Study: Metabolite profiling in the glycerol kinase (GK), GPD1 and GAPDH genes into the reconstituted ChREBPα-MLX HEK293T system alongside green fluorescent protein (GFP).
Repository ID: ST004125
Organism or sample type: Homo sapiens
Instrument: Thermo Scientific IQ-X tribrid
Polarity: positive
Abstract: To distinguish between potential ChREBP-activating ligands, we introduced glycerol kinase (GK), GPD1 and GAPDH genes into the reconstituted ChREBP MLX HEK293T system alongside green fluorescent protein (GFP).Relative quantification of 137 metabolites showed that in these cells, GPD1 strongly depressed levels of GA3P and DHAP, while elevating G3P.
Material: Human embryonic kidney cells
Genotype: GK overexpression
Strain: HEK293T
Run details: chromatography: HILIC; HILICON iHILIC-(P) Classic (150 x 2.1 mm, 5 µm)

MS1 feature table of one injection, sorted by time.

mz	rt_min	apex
191.103	7.19	5.5e5
130.050	7.19	4.1e5
276.049	7.19	3.5e5
260.074	7.19	2.0e5
110.072	7.19	1.9e5
100.112	7.19	1.8e5
124.087	7.19	1.8e5
810.134	7.19	1.7e5
327.131	7.19	1.1e5
433.205	7.19	1.1e5
170.048	7.19	1.1e5
266.124	7.19	8.9e4
77.282	7.19	8.7e4
322.107	7.19	7.9e4
362.168	7.19	6.8e4
373.173	7.19	6.7e4
386.148	7.19	6.6e4
77.283	7.19	6.6e4
497.180	7.19	6.4e4
513.127	7.19	5.6e4
222.098	7.19	5.3e4
145.050	7.19	4.7e4
120.102	7.19	3.6e4
192.040	7.21	3.0e5
203.139	7.21	3.0e5
288.120	7.21	1.0e5
381.147	7.21	9.4e4
398.170	7.21	8.5e4
478.181	7.21	6.6e4
295.114	7.21	4.1e4
248.035	7.24	6.3e5
114.055	7.24	2.2e5
258.091	7.29	6.6e5
220.082	7.29	3.6e5
205.118	7.29	3.0e5
95.060	7.29	3.0e5
108.056	7.29	2.4e5
457.125	7.29	2.4e5
158.154	7.29	2.4e5
96.056	7.29	2.3e5
